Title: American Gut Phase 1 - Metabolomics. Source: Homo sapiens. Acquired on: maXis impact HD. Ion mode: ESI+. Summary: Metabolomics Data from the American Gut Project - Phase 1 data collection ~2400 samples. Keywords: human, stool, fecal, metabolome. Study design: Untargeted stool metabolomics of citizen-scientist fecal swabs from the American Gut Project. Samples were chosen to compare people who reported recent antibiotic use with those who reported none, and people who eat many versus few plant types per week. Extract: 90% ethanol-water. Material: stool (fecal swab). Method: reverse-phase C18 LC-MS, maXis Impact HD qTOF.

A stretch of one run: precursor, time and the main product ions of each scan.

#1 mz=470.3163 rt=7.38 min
81.0703 [3],
83.0852 [2],
87.0463 [4],
89.0587 [3],
97.1065 [3],
109.0986 [4],
113.1346 [3],
124.1203 [2],
127.1488 [2],
133.0854 [5],
144.0780 [3],
166.0900 [3],
177.1145 [3],
188.1029 [3],
239.2352 [8],
240.2377 [2],
243.1483 [2],
283.1767 [2],
283.2200 [3],
283.2629 [100],
284.2658 [18],
285.2696 [5],
333.1862 [2],
342.1719 [1],
351.2068 [4],
377.2066 [2],
385.2156 [2],
397.2615 [2],
401.6888 [2],
421.2382 [2],
455.2990 [2],
467.2831 [2],
470.3148 [9]

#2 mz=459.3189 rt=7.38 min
85.1005 [2],
89.0589 [17],
99.1174 [2],
107.0717 [2],
109.1029 [2],
113.1353 [1],
133.0856 [25],
134.0862 [2],
135.0999 [2],
155.1035 [3],
171.1384 [1],
177.1118 [8],
199.1264 [2],
221.1186 [1],
221.1376 [4],
239.1492 [1],
239.2387 [4],
275.0999 [1],
283.1718 [2],
283.2633 [100],
284.2668 [14],
285.2781 [4],
307.2650 [1],
340.2027 [1],
428.5153 [1],
438.3687 [1],
441.2514 [1],
451.2306 [2],
456.2791 [1],
457.2581 [1],
457.3457 [1],
457.4356 [1]

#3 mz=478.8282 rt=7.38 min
81.0307 [4],
95.0865 [6],
97.1035 [4],
98.9838 [9],
100.0877 [5],
101.0627 [4],
123.1146 [8],
133.0845 [11],
143.1059 [4],
155.1023 [4],
177.1131 [8],
188.1046 [6],
199.1690 [12],
200.1735 [4],
215.1357 [5],
221.1412 [10],
237.1374 [5],
239.2361 [7],
255.2313 [70],
256.2340 [18],
278.7298 [4],
283.1788 [5],
283.2625 [100],
284.2691 [16],
308.2952 [4],
322.1266 [5],
331.2167 [4],
477.2030 [5],
477.2824 [4],
477.3252 [5]

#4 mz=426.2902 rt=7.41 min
81.0721 [19],
86.1051 [19],
87.0448 [18],
95.0835 [22],
97.1023 [22],
113.1264 [25],
133.0876 [49],
137.1373 [18],
177.1012 [24],
187.1470 [18],
203.1807 [15],
221.1448 [12],
232.0886 [20],
239.1986 [12],
239.2373 [52],
240.2094 [12],
283.2651 [100],
284.2669 [35],
285.2679 [12],
293.2742 [22],
322.2991 [30],
332.2625 [19],
394.2326 [25],
409.3557 [12],
421.2534 [18],
426.2843 [15]

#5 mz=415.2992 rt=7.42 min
80.0551 [4],
81.0687 [7],
89.0598 [20],
90.0652 [4],
91.0543 [3],
95.0900 [4],
103.0428 [5],
111.1003 [4],
119.0912 [6],
123.1145 [3],
124.0809 [4],
133.0867 [21],
139.1501 [3],
151.1515 [5],
152.1324 [3],
160.0730 [3],
166.1673 [3],
171.1389 [4],
175.0907 [5],
177.1177 [20],
185.1360 [3],
187.9541 [4],
219.0997 [3],
221.1369 [3],
283.1422 [2],
283.2640 [100],
284.2693 [26],
285.2664 [3],
294.2925 [2],
295.2777 [2],
296.2554 [3],
325.2736 [4],
397.3105 [3],
399.3165 [4],
412.7552 [4]

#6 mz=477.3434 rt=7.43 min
87.0419 [9],
98.9842 [8],
99.0840 [13],
121.0152 [7],
123.1162 [5],
155.0977 [9],
161.1340 [8],
163.1519 [6],
171.1395 [6],
177.1108 [7],
191.1483 [9],
201.0724 [5],
206.1386 [7],
229.1963 [8],
239.2016 [5],
245.0527 [5],
255.2033 [16],
255.2300 [100],
256.2309 [16],
283.2607 [18],
329.2498 [5],
335.1118 [10],
363.2698 [9],
418.2328 [6],
419.2444 [15],
429.2666 [7],
474.3236 [6],
475.4080 [6]

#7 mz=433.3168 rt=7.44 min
85.0997 [4],
87.0449 [4],
98.9841 [19],
109.1003 [5],
118.9990 [4],
145.0094 [3],
157.0017 [4],
162.0681 [5],
186.1229 [3],
207.0323 [5],
210.1949 [4],
223.1186 [3],
223.1928 [4],
255.1869 [3],
255.2325 [100],
255.8352 [2],
256.2339 [20],
258.3068 [3],
267.1765 [5],
284.2619 [3],
309.2785 [4],
333.2008 [5],
355.3025 [4],
413.3237 [3]

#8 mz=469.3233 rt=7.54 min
87.0445 [19],
98.9843 [31],
123.1190 [13],
132.1029 [22],
133.0850 [12],
163.1466 [11],
171.1221 [18],
187.0534 [22],
209.1147 [11],
283.2653 [100],
285.2658 [16],
302.1911 [16],
379.3503 [22],
411.3094 [15],
421.8260 [16],
425.2774 [11],
427.3470 [18],
465.8344 [11],
466.5047 [10],
466.5461 [12],
467.3722 [14],
467.5410 [10]

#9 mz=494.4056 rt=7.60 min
89.0615 [1],
133.0847 [2],
283.2627 [100],
284.2659 [22],
285.2688 [3],
477.3808 [11],
478.3818 [3],
494.4014 [3]

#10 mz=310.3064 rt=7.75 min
81.0684 [74],
107.0531 [50],
111.0814 [61],
142.1245 [39],
198.8815 [52],
214.8661 [72],
268.3018 [100],
270.2813 [39],
270.3041 [59],
290.8894 [46]

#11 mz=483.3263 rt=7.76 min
86.0591 [7],
103.0513 [6],
135.1199 [6],
171.1471 [7],
180.1798 [5],
227.1883 [7],
236.9373 [5],
281.2534 [6],
321.2466 [4],
325.2680 [5],
331.1704 [3],
363.3210 [5],
364.9739 [5],
366.7620 [4],
425.3274 [4],
435.6586 [6],
465.3771 [13],
477.0747 [4],
481.2465 [4],
481.3495 [100],
483.3319 [73]

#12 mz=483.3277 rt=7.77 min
86.0544 [4],
117.0930 [3],
150.1649 [3],
155.0969 [5],
156.8219 [3],
177.1632 [3],
189.1135 [2],
218.1583 [3],
228.0907 [3],
243.0549 [3],
243.1806 [4],
253.1692 [3],
266.2561 [4],
277.2831 [3],
278.9613 [2],
283.2341 [4],
286.0815 [3],
325.2726 [2],
333.1552 [4],
337.3394 [3],
345.3965 [3],
359.1974 [2],
361.3206 [3],
362.3155 [3],
364.3319 [3],
387.0172 [3],
423.7979 [4],
440.7894 [3],
447.4985 [4],
481.3487 [100],
483.3311 [86]

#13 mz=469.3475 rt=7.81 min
81.0689 [13],
95.0864 [12],
109.1008 [16],
122.1088 [5],
127.1117 [9],
135.1150 [15],
139.1493 [7],
159.0916 [7],
179.1812 [12],
197.1410 [5],
205.1927 [8],
208.2144 [6],
212.9534 [7],
215.1303 [9],
253.0895 [5],
260.2104 [6],
263.8232 [5],
275.2736 [5],
289.2639 [7],
289.3003 [15],
305.2848 [7],
309.2202 [6],
341.2658 [6],
347.2629 [4],
406.3019 [5],
421.3665 [5],
423.3307 [5],
449.3456 [9],
466.3485 [9],
466.5287 [9],
466.5623 [14],
466.8288 [9],
467.2719 [10],
467.3290 [7],
467.5487 [7],
469.3532 [100]

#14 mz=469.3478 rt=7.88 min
90.0597 [5],
97.1006 [4],
109.1052 [11],
121.0991 [6],
165.1621 [3],
171.1352 [10],
175.0919 [3],
184.0709 [5],
196.1239 [5],
207.1201 [4],
227.2050 [8],
228.2078 [5],
230.2479 [4],
255.2310 [5],
270.3075 [3],
290.2820 [7],
297.2426 [2],
309.2991 [4],
311.2933 [12],
323.2708 [4],
367.7186 [4],
378.2072 [5],
406.3122 [4],
466.4312 [3],
466.4706 [4],
466.5277 [15],
467.2682 [6],
467.5379 [10],
469.3508 [100]

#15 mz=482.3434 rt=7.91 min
81.0700 [2],
89.0608 [15],
91.0668 [3],
97.0984 [3],
99.0724 [2],
99.1173 [4],
109.0980 [2],
115.1098 [3],
117.0904 [4],
121.1037 [3],
123.1164 [4],
127.1544 [3],
131.0455 [2],
133.0872 [10],
166.0974 [4],
175.0920 [2],
177.1118 [3],
185.1333 [3],
188.1113 [3],
207.1296 [2],
249.2546 [2],
257.1724 [3],
267.2670 [2],
276.1421 [2],
311.2430 [2],
311.2944 [100],
312.3003 [22],
313.3039 [3],
421.2365 [3],
437.2482 [3],
465.2751 [3],
480.2410 [4],
480.2990 [4],
480.5200 [4]

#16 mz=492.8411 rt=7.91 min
87.0436 [2],
89.0588 [17],
95.0861 [2],
109.1014 [2],
121.1002 [1],
123.1176 [1],
131.0683 [1],
133.0848 [24],
142.0869 [1],
146.0925 [2],
155.0998 [2],
177.1134 [10],
178.1135 [2],
188.1040 [1],
192.1540 [2],
199.1257 [2],
218.1022 [2],
221.1229 [1],
221.1424 [2],
227.2057 [2],
261.1260 [1],
265.1691 [2],
267.2639 [4],
284.2635 [1],
297.2768 [1],
311.2252 [2],
311.2952 [100],
312.2984 [27],
315.3017 [2],
328.2235 [2],
351.1917 [1],
355.3036 [1],
459.2789 [1]

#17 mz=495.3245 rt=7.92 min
80.0547 [2],
85.0934 [2],
89.0600 [17],
97.1008 [3],
102.0690 [2],
111.1166 [2],
124.0806 [4],
129.0867 [2],
131.0670 [3],
133.0855 [24],
134.0839 [2],
155.1001 [4],
166.1331 [2],
175.0919 [3],
177.1105 [19],
178.1192 [2],
200.1720 [2],
201.1158 [2],
212.1242 [2],
221.1377 [3],
227.1994 [2],
239.1536 [2],
254.1433 [2],
267.2639 [2],
283.2642 [2],
311.2061 [2],
311.2943 [100],
311.6968 [2],
312.2967 [16],
313.2996 [2],
317.3183 [2],
377.2185 [2],
397.2449 [2],
492.3135 [4],
493.3469 [2],
495.3206 [64]

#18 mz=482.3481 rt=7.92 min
81.0688 [3],
83.0854 [3],
85.0989 [4],
89.0611 [4],
95.0867 [4],
96.0940 [2],
109.1005 [3],
115.1089 [3],
123.1149 [2],
133.0867 [6],
134.0183 [2],
136.1060 [2],
144.0806 [2],
166.0872 [2],
173.1495 [3],
176.1408 [2],
177.1180 [3],
188.0983 [2],
205.0505 [2],
210.1142 [3],
239.1452 [2],
246.9464 [3],
254.1426 [4],
267.2640 [10],
283.1770 [2],
311.2934 [100],
312.3010 [21],
313.3044 [5],
421.2321 [3],
434.3951 [2],
437.2413 [2],
463.3939 [4],
479.7971 [3],
480.7935 [3]

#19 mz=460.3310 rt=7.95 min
81.0676 [7],
87.0455 [6],
89.0621 [7],
113.1333 [7],
133.0828 [14],
144.0790 [11],
162.0807 [8],
187.1452 [6],
194.2050 [9],
227.1826 [6],
239.2359 [5],
255.2071 [6],
262.0443 [6],
267.2719 [16],
283.2661 [18],
285.2789 [6],
309.2804 [7],
311.2968 [100],
312.3004 [19],
313.3023 [4],
321.2460 [7],
324.3297 [5],
337.3552 [5],
345.1497 [6],
359.2151 [7],
389.7845 [7],
411.3186 [8],
458.2791 [7]

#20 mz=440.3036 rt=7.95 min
85.1052 [22],
103.0425 [13],
111.1191 [11],
123.1153 [14],
131.0663 [17],
171.1405 [21],
183.1700 [14],
207.1181 [13],
215.0250 [11],
227.1980 [13],
268.2701 [26],
279.1376 [20],
311.3007 [100],
312.3022 [36],
313.3052 [20],
319.2972 [17],
380.3005 [10],
415.2464 [23],
421.2440 [17],
423.2166 [13],
438.5023 [49],
438.7549 [10]

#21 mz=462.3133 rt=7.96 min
81.0690 [2],
89.0662 [3],
97.1015 [4],
112.0878 [3],
147.1178 [4],
193.1974 [2],
221.1397 [3],
239.0255 [3],
239.1485 [3],
251.0477 [3],
283.2625 [100],
284.2135 [3],
284.2628 [21],
285.2723 [3],
291.9241 [2],
311.2940 [30],
312.3072 [6],
313.2980 [2],
393.2432 [4],
459.8648 [2]

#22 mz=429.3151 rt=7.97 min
87.0449 [6],
89.0610 [16],
90.0667 [3],
95.0868 [9],
111.1171 [5],
133.0853 [24],
135.0968 [4],
146.0925 [5],
153.0003 [3],
157.0838 [4],
177.1153 [5],
178.1156 [7],
179.1238 [4],
203.1238 [3],
205.1103 [6],
207.0955 [7],
221.1346 [4],
227.1900 [4],
255.8824 [5],
267.2693 [3],
281.1598 [3],
311.2939 [100],
311.8671 [3],
312.2953 [13],
327.1934 [4],
376.1150 [3],
426.7701 [4],
427.2849 [12]

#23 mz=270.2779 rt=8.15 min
85.1006 [4],
97.1030 [10],
149.1387 [8],
156.0090 [5],
252.2702 [4],
270.2760 [100]

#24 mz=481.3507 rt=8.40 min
81.0682 [4],
87.0449 [9],
117.0912 [14],
152.1480 [5],
154.0558 [5],
173.0768 [12],
186.1213 [8],
226.2159 [6],
228.2665 [5],
267.1605 [6],
284.3248 [8],
285.1511 [9],
392.3131 [5],
423.3293 [5],
467.3501 [6],
474.8055 [8],
478.5236 [4],
481.3528 [100]

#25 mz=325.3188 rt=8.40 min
83.0861 [5],
84.0797 [5],
85.1026 [5],
123.1171 [3],
128.0594 [5],
138.1386 [4],
145.0983 [8],
154.1606 [4],
227.0661 [3],
238.1171 [3],
244.0525 [9],
252.1996 [4],
257.8780 [5],
268.2946 [6],
281.0455 [5],
284.2950 [100],
285.0156 [6],
285.2977 [32],
286.3010 [7],
289.1705 [4],
297.2545 [5]

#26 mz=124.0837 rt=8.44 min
123.0803 [5],
123.0994 [12],
124.0406 [17],
124.0877 [100]

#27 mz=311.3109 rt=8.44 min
127.0927 [100],
151.1465 [49],
205.2012 [42],
237.1040 [49],
270.1364 [56],
275.1990 [58],
283.1655 [56]

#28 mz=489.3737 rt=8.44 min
89.0603 [3],
99.0834 [5],
117.0933 [3],
141.1004 [4],
155.0144 [3],
173.1474 [2],
175.1203 [2],
175.8337 [4],
199.1699 [3],
228.2154 [3],
233.2208 [4],
270.3140 [4],
310.1024 [2],
311.2922 [100],
311.9034 [3],
312.2981 [25],
312.8450 [2],
314.2770 [4],
339.3207 [3],
340.3325 [2],
347.0070 [2],
349.2648 [2],
354.8199 [2],
357.2601 [2],
371.3048 [5],
411.3326 [2],
487.2962 [2],
487.3663 [10]

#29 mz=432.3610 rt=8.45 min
95.0825 [5],
98.9850 [100],
116.9952 [6],
151.1452 [5],
163.9505 [6],
178.9610 [8],
197.1898 [6],
198.9859 [8],
199.9990 [4],
201.0915 [6],
213.0043 [5],
214.9812 [6],
217.1243 [5],
220.1192 [6],
227.2005 [5],
257.1926 [5],
260.2623 [10],
325.3041 [15],
397.2572 [4],
412.2259 [5],
429.3179 [4],
430.3557 [8]

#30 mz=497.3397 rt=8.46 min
81.0714 [8],
98.9863 [25],
111.1139 [7],
116.9875 [7],
137.1307 [6],
144.0870 [8],
151.1525 [6],
171.1360 [10],
199.1723 [7],
291.2141 [7],
317.2199 [11],
355.1833 [7],
451.5541 [13],
476.4126 [6],
494.5589 [34],
495.2628 [12],
495.3646 [6],
495.5184 [8],
495.5759 [23],
497.3424 [100]

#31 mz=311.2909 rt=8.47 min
167.0851 [5],
213.1293 [3],
214.8802 [4],
237.1135 [6],
248.9182 [7],
264.2299 [3],
270.3148 [4],
311.2930 [100]

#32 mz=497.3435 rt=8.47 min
87.0460 [14],
98.9860 [7],
121.0139 [9],
151.1124 [7],
175.0809 [17],
207.1363 [7],
221.2313 [6],
239.1467 [5],
251.2073 [7],
265.1548 [6],
311.2668 [6],
311.2924 [5],
317.3162 [7],
347.1710 [7],
357.3525 [5],
436.3606 [12],
450.1227 [8],
451.8577 [17],
459.8123 [5],
467.3539 [6],
483.3568 [5],
494.5694 [28],
495.2581 [8],
495.5517 [13],
495.8194 [6],
497.3434 [100]

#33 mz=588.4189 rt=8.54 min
81.0706 [4],
85.1026 [3],
87.0470 [6],
89.0601 [3],
97.1019 [4],
111.1189 [4],
123.1175 [5],
125.1352 [3],
131.0651 [4],
133.0864 [4],
151.1489 [5],
199.1673 [6],
204.9666 [4],
215.1297 [3],
224.1725 [3],
227.1509 [3],
227.2006 [73],
228.2035 [8],
287.9418 [4],
291.2197 [3],
303.1778 [6],
310.3100 [4],
311.2991 [12],
312.2204 [3],
345.3560 [4],
348.3313 [4],
359.2788 [3],
393.7796 [4],
408.3097 [7],
494.0143 [6],
526.4105 [3],
558.0172 [5],
585.4342 [100],
586.0482 [6],
586.4349 [73],
588.4209 [3]

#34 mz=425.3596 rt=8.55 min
109.0988 [7],
147.1136 [5],
181.0976 [9],
199.1658 [8],
231.1568 [7],
289.2278 [6],
383.3433 [14],
402.7445 [7],
425.3651 [100]

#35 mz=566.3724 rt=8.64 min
87.0458 [3],
95.0841 [3],
117.0554 [3],
131.0705 [4],
141.1212 [3],
157.1217 [4],
165.1656 [3],
171.1398 [5],
183.1749 [3],
199.1717 [4],
227.2004 [47],
228.2004 [8],
229.2083 [3],
234.1687 [3],
255.2391 [4],
262.7061 [3],
275.0756 [3],
277.2112 [3],
282.2802 [14],
283.2622 [13],
288.1975 [3],
299.2670 [4],
299.3036 [3],
310.3123 [20],
311.3188 [9],
347.2424 [3],
445.2613 [3],
452.2628 [3],
546.3946 [3],
552.0972 [4],
560.0566 [3],
563.3839 [4],
564.3939 [4],
566.3734 [100]

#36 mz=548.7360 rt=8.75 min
108.0844 [31],
117.0919 [73],
131.0666 [16],
135.1035 [15],
146.1149 [46],
172.9920 [15],
175.1347 [62],
177.1606 [23],
189.0166 [11],
189.0492 [11],
197.1100 [10],
199.1701 [96],
200.1793 [8],
227.1993 [100],
228.2088 [15],
233.1733 [39],
255.2247 [11],
279.0057 [13],
282.2774 [10],
287.1237 [14],
292.2180 [14],
298.3473 [12],
299.3141 [15],
311.2998 [42],
325.2690 [10],
336.3292 [10],
349.2527 [12],
359.2470 [11],
377.2872 [11],
378.4168 [9],
489.4023 [17],
494.0128 [9],
527.2897 [8],
545.3534 [28],
546.3724 [15],
546.8809 [9]

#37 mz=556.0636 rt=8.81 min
81.0304 [10],
87.0455 [6],
114.9299 [3],
117.0895 [39],
118.0952 [7],
124.0871 [9],
157.1039 [6],
159.0676 [5],
166.1243 [6],
175.1345 [6],
186.1234 [26],
191.1796 [4],
193.1434 [7],
199.9172 [4],
215.1402 [8],
216.1525 [5],
227.2073 [8],
233.1771 [7],
233.2367 [5],
235.1615 [5],
244.1676 [4],
255.1543 [5],
264.1815 [4],
273.1899 [5],
277.2283 [3],
283.2707 [6],
291.2174 [4],
331.2103 [4],
378.2749 [3],
407.3111 [4],
461.3539 [4],
523.4741 [5],
524.3836 [4],
553.2709 [6],
553.4079 [100],
554.4130 [50]

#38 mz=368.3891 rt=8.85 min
84.0768 [6],
91.0571 [8],
183.1804 [11],
243.1017 [4],
296.2948 [5],
368.3913 [100]

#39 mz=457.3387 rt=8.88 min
85.1037 [5],
109.0998 [5],
163.1526 [4],
189.0972 [9],
235.0909 [4],
244.2036 [5],
275.1081 [8],
311.2876 [5],
314.0148 [6],
321.8268 [6],
454.4232 [7],
455.1629 [6],
455.3137 [4],
457.3439 [100]

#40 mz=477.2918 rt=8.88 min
87.0443 [2],
98.9837 [100],
111.1180 [2],
116.9974 [7],
156.0217 [1],
253.0463 [3],
256.2855 [2],
267.0416 [1],
267.1710 [18],
268.1876 [3],
286.1752 [2],
309.1097 [1],
311.1127 [2],
313.6605 [1],
331.1541 [1],
363.1626 [2],
365.1677 [2],
404.2612 [1],
421.2239 [4],
422.2324 [1],
423.0228 [1],
431.3631 [1],
435.3592 [14],
436.3625 [8],
440.2851 [1],
475.2715 [2],
477.2884 [1]
